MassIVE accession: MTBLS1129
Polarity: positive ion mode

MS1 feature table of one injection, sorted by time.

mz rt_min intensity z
384.309 7.52 3.1e3 -
378.297 7.52 6.0e3 -
526.313 7.52 3.8e3 -
284.910 7.52 3.6e3 -
318.223 7.53 4.6e3 1
293.177 7.53 3.8e3 -
163.098 7.53 3.1e3 -
311.150 7.54 1.2e4 1
352.179 7.54 1.1e4 1
255.232 7.54 5.8e3 -
334.207 7.54 4.7e3 -
343.286 7.54 2.1e4 -
354.283 7.54 4.7e3 -
219.210 7.55 1.3e4 1
735.671 7.55 1.2e4 -
796.544 7.55 6.2e3 -
742.780 7.55 4.6e3 -
755.491 7.55 3.1e3 -
368.198 7.56 1.1e4 2
159.075 7.56 9.1e3 -
377.186 7.56 7.9e3 2
714.737 7.56 6.8e3 -
753.360 7.56 4.6e3 1
325.137 7.56 4.3e3 -
473.416 7.56 4.3e3 -
909.547 7.56 3.3e3 -
455.181 7.56 1.3e4 1
721.185 7.56 8.3e3 -
804.400 7.56 6.1e3 1
450.292 7.56 6.0e3 -
484.473 7.56 4.0e3 -
529.252 7.56 3.8e3 -
378.182 7.56 3.7e3 -
633.516 7.57 5.7e3 -
757.372 7.57 4.4e3 1
359.167 7.58 2.0e4 1
688.385 7.58 6.0e3 -
171.116 7.58 5.5e3 -
177.163 7.58 5.4e3 -
717.682 7.58 5.1e3 -
755.370 7.58 4.7e3 -
757.380 7.58 4.5e3 1
218.151 7.58 4.0e3 -
189.126 7.58 3.7e3 -
739.398 7.58 3.6e3 -
346.275 7.58 3.5e3 -
559.383 7.58 3.2e3 -
414.274 7.58 3.0e3 -
733.380 7.58 2.2e4 1
118.065 7.58 2.2e4 -
669.415 7.58 1.7e4 1
687.387 7.58 1.5e4 1
627.533 7.58 1.4e4 -
207.136 7.58 1.4e4 1
259.170 7.58 1.3e4 -
754.536 7.58 1.2e4 -
756.540 7.58 1.0e4 1
675.434 7.58 1.0e4 1
850.551 7.58 9.6e3 1
703.839 7.58 9.2e3 -
789.621 7.58 8.3e3 -
746.597 7.58 8.0e3 -
245.227 7.58 8.0e3 -
203.178 7.58 7.8e3 -
793.547 7.58 7.4e3 -
223.170 7.58 7.2e3 -
577.518 7.58 6.9e3 1
115.053 7.58 6.7e3 -
128.061 7.58 6.7e3 -
365.159 7.58 6.7e3 -
249.185 7.58 6.1e3 -
131.085 7.58 5.8e3 -
209.152 7.58 5.3e3 -
629.545 7.58 4.3e3 1
900.565 7.58 4.2e3 -
147.116 7.58 4.2e3 -
149.094 7.58 4.1e3 -
105.069 7.58 3.9e3 -
151.147 7.58 3.7e3 -
163.148 7.58 3.7e3 -
689.560 7.58 3.7e3 1
711.539 7.58 3.7e3 -
129.068 7.58 3.6e3 -
145.100 7.58 3.6e3 -
731.601 7.58 3.6e3 -
175.148 7.58 3.5e3 -
772.613 7.58 3.5e3 -
193.122 7.58 3.4e3 -
117.069 7.58 3.3e3 -
667.488 7.58 3.2e3 -
774.533 7.58 3.1e3 -
605.548 7.59 1.1e4 1
603.533 7.59 1.1e4 1
725.830 7.59 8.5e3 -
828.544 7.59 8.3e3 1
417.198 7.59 8.0e3 1
830.563 7.59 7.2e3 1
752.536 7.59 6.9e3 1
769.585 7.59 5.8e3 -
135.116 7.59 5.6e3 -
813.683 7.59 5.4e3 -
485.186 7.59 4.8e3 -
121.100 7.59 4.5e3 -
191.179 7.59 4.5e3 -
91.054 7.59 4.2e3 -
358.163 7.59 4.2e3 -
778.538 7.59 4.0e3 -
137.134 7.59 3.9e3 -
161.094 7.59 3.7e3 -
798.538 7.59 3.7e3 -
782.851 7.59 3.5e3 -
167.106 7.59 3.5e3 -
744.594 7.59 3.4e3 -
119.085 7.59 3.3e3 -
601.520 7.59 3.2e3 -
411.180 7.59 8.4e3 1
734.566 7.59 4.5e3 -
795.600 7.59 3.3e3 -
818.587 7.59 3.1e3 -
788.616 7.60 2.0e4 -
480.343 7.60 9.2e3 1
796.593 7.60 4.1e3 -
798.518 7.60 3.5e3 -
314.274 7.60 3.7e3 -
429.150 7.60 3.5e3 -
182.961 7.61 4.2e3 -
399.767 7.61 3.0e3 -
425.287 7.62 1.6e4 1
264.268 7.62 3.4e3 -
343.787 7.62 1.1e4 -
516.383 7.63 3.5e3 -
149.083 7.63 4.6e3 -
428.335 7.64 5.2e3 -
709.489 7.64 4.5e3 -
472.359 7.64 4.2e3 -
166.105 7.64 4.2e3 -
247.167 7.64 3.5e3 -
460.267 7.64 3.4e3 -
149.081 7.65 4.8e3 -
369.210 7.65 8.1e3 -
174.127 7.65 3.3e3 -
387.182 7.66 1.4e4 1
375.226 7.67 1.8e4 1
443.213 7.67 3.8e3 -
502.497 7.67 3.1e3 -
343.286 7.67 2.2e4 -
735.410 7.67 5.5e3 -
341.161 7.68 6.5e3 -
628.535 7.68 5.7e3 -
546.487 7.68 5.5e3 1
303.217 7.68 5.4e3 1
706.581 7.68 5.0e3 -
689.400 7.68 3.3e3 1
219.210 7.68 3.0e3 -
756.549 7.68 2.2e4 -
793.542 7.68 1.8e4 -
830.561 7.68 1.6e4 1
724.522 7.68 1.6e4 -
794.583 7.68 1.5e4 -
816.583 7.68 1.5e4 1
766.567 7.68 1.3e4 1
790.559 7.68 1.2e4 1
639.389 7.68 1.1e4 1
785.582 7.68 1.1e4 -
175.147 7.68 1.0e4 -
836.609 7.68 9.5e3 1
161.131 7.68 8.8e3 -
189.163 7.68 8.5e3 -
437.195 7.68 8.1e3 1
750.538 7.68 7.9e3 -
193.158 7.68 7.5e3 -
360.220 7.68 7.4e3 -
711.538 7.68 7.2e3 1
147.116 7.68 7.0e3 -
149.132 7.68 6.9e3 -
757.542 7.68 6.4e3 -
703.849 7.68 6.3e3 -
818.599 7.68 6.2e3 -
133.101 7.68 6.0e3 -
729.585 7.68 4.9e3 1
135.115 7.68 4.6e3 -
543.479 7.68 4.2e3 1
119.084 7.68 4.1e3 -
822.530 7.68 3.9e3 -
575.502 7.68 3.9e3 -
91.054 7.68 3.7e3 -
797.516 7.68 3.7e3 -
334.166 7.68 3.6e3 -
874.546 7.68 3.6e3 -
604.537 7.68 3.5e3 -
259.242 7.68 3.4e3 -
625.517 7.68 3.4e3 1
734.588 7.68 3.1e3 1
335.165 7.69 2.2e4 1
741.536 7.69 2.1e4 1
666.479 7.69 2.1e4 -
782.851 7.69 1.8e4 -
393.200 7.69 1.7e4 1
848.544 7.69 1.4e4 1
707.375 7.69 1.4e4 -
778.535 7.69 1.2e4 1
835.661 7.69 1.0e4 -
900.568 7.69 9.2e3 1
461.189 7.69 8.9e3 -
344.240 7.69 8.7e3 1
207.173 7.69 7.2e3 -
326.213 7.69 7.1e3 -
876.570 7.69 6.9e3 1
179.141 7.69 6.9e3 -
723.495 7.69 6.7e3 -
163.147 7.69 6.4e3 -
858.592 7.69 6.1e3 1
753.599 7.69 6.0e3 -
221.227 7.69 5.1e3 -
774.537 7.69 5.0e3 -
485.200 7.69 4.7e3 -
463.216 7.69 4.7e3 -
165.126 7.69 4.6e3 -
941.605 7.69 4.5e3 1
775.361 7.69 4.2e3 1
105.069 7.69 4.2e3 -
773.501 7.69 4.1e3 -
376.318 7.69 4.1e3 -
772.522 7.69 4.0e3 -
726.042 7.69 3.9e3 -
824.535 7.69 3.8e3 -
109.101 7.69 3.8e3 -
872.533 7.69 3.7e3 1
473.146 7.69 3.6e3 -
121.100 7.69 3.5e3 -
334.161 7.69 3.5e3 -
181.159 7.69 3.4e3 -
622.434 7.69 3.2e3 -
856.573 7.69 3.0e3 -
752.534 7.69 1.1e4 -
537.216 7.69 7.9e3 1
802.519 7.69 7.0e3 1
854.560 7.69 3.9e3 -
909.541 7.69 3.9e3 1
599.501 7.69 3.5e3 -
542.486 7.69 3.3e3 -
751.557 7.70 6.6e3 -
867.539 7.70 5.8e3 -
383.277 7.70 5.3e3 -
362.241 7.70 4.3e3 -
795.599 7.70 4.2e3 -
158.153 7.70 3.7e3 -
408.258 7.70 1.1e4 1
265.250 7.71 8.4e3 -
112.999 7.71 3.9e3 -
357.298 7.71 7.8e3 -
220.026 7.71 3.2e3 -
623.313 7.72 4.8e3 -
169.026 7.72 8.1e3 -
353.264 7.73 6.9e3 -
415.230 7.73 4.4e3 1
166.101 7.73 4.0e3 -
399.255 7.73 3.1e3 -
485.359 7.74 6.8e3 1
236.070 7.74 3.8e3 -
383.278 7.76 5.2e3 -
247.167 7.76 3.4e3 -
917.557 7.77 3.3e3 -
706.588 7.77 3.6e3 -
868.542 7.77 3.4e3 -
719.576 7.78 3.3e3 -
510.354 7.78 1.0e4 1
489.361 7.78 7.8e3 -
400.304 7.79 4.3e3 1
460.269 7.79 3.9e3 -
210.127 7.79 5.8e3 -
552.401 7.80 1.5e4 1
665.464 7.80 9.0e3 -
574.385 7.80 8.1e3 1
104.106 7.80 4.5e3 -
751.539 7.80 3.0e3 -
709.492 7.80 4.7e3 -
331.262 7.81 1.4e4 1
375.229 7.81 1.2e4 1
438.504 7.81 3.2e3 -
284.910 7.81 3.2e3 -
375.224 7.81 1.2e4 1
341.303 7.81 4.1e3 -
515.358 7.81 3.8e3 -
358.301 7.82 7.8e3 -
441.249 7.82 6.3e3 1
471.330 7.82 4.8e3 -
305.159 7.82 3.3e3 -
247.244 7.82 9.8e3 1
536.373 7.82 7.4e3 -
441.254 7.82 6.2e3 1
558.348 7.83 3.8e3 -
713.442 7.83 4.7e3 1
494.316 7.84 8.3e3 -
220.026 7.84 3.7e3 -
670.419 7.84 3.2e3 -
796.623 7.84 3.2e3 -
351.227 7.84 1.4e4 1
762.588 7.84 9.5e3 -
289.250 7.84 6.9e3 -
236.073 7.84 4.9e3 -
600.398 7.84 3.8e3 -
578.417 7.85 8.2e3 1
345.212 7.85 5.4e3 -
573.442 7.85 4.2e3 -
218.151 7.85 3.5e3 -
772.614 7.85 3.4e3 1
769.574 7.85 3.0e3 -
495.244 7.85 4.6e3 -
836.608 7.85 4.1e3 -
282.277 7.85 3.8e3 -
419.222 7.85 3.1e3 -
573.436 7.86 3.6e3 -
728.561 7.86 3.3e3 -
539.348 7.87 2.0e4 1
355.069 7.87 6.5e3 -
561.127 7.87 5.1e3 1
91.008 7.87 3.6e3 -
349.182 7.87 3.2e3 -
372.099 7.87 3.1e3 -
91.505 7.87 1.5e4 -
559.132 7.87 1.5e4 -
165.989 7.87 1.0e4 -
371.100 7.87 7.0e3 -
167.988 7.87 4.7e3 -
248.059 7.87 3.8e3 -
747.607 7.87 3.5e3 -
769.585 7.88 3.2e3 -
868.547 7.89 3.9e3 -
99.512 7.90 1.3e4 -
489.360 7.90 8.4e3 -
186.981 7.90 5.8e3 -
460.265 7.90 3.5e3 -
703.840 7.90 6.3e3 -
359.235 7.90 5.0e3 -
145.954 7.90 4.2e3 -
917.562 7.90 3.6e3 -
604.433 7.90 3.2e3 -
98.961 7.91 1.7e4 -
140.996 7.91 1.4e4 -
865.520 7.91 3.8e3 -
362.235 7.91 3.3e3 -
667.489 7.91 3.2e3 -
825.479 7.91 6.0e3 -
236.070 7.91 5.5e3 -
143.959 7.92 9.5e3 -
100.956 7.92 6.8e3 -
516.383 7.92 5.3e3 -
100.510 7.92 5.1e3 -
167.985 7.92 4.1e3 -
305.159 7.92 4.0e3 -
793.544 7.92 3.4e3 -
230.138 7.92 3.2e3 -
565.363 7.93 1.5e4 1
653.314 7.93 7.1e3 1
706.588 7.93 4.2e3 -
190.109 7.93 3.3e3 -
428.334 7.94 9.6e3 1
425.215 7.94 6.1e3 1
111.020 7.94 4.9e3 -
472.361 7.95 8.3e3 1
667.562 7.95 6.2e3 1
111.091 7.96 5.2e3 -
471.331 7.96 4.5e3 -
445.335 7.96 4.9e3 -
865.526 7.96 3.5e3 -
604.434 7.96 3.4e3 -
327.199 7.96 3.2e3 -
217.104 7.97 9.2e3 -
349.269 7.97 4.0e3 -
826.482 7.97 3.4e3 -
230.138 7.98 3.3e3 -
577.519 7.98 3.1e3 1
538.340 7.98 1.2e4 -
166.105 7.98 6.4e3 -
359.235 7.99 5.5e3 -
460.271 7.99 4.2e3 -
496.365 7.99 4.0e3 -
377.241 8.00 8.2e3 1
310.311 8.01 8.5e3 -
241.886 8.01 7.9e3 -
133.063 8.01 3.4e3 -
333.278 8.01 1.9e4 1
184.985 8.01 1.6e4 -
762.587 8.01 1.0e4 -
389.196 8.01 8.3e3 1
542.356 8.01 7.7e3 1
111.020 8.01 5.6e3 -
284.910 8.01 3.5e3 -
747.599 8.01 3.1e3 -
520.376 8.02 1.9e4 1
533.386 8.02 1.4e4 -
329.271 8.02 4.0e3 2
561.412 8.02 3.9e3 1
184.073 8.02 1.8e4 -
788.616 8.02 1.8e4 -
422.301 8.02 8.6e3 -
605.553 8.02 5.3e3 -
748.524 8.02 5.2e3 -
706.582 8.02 4.6e3 -
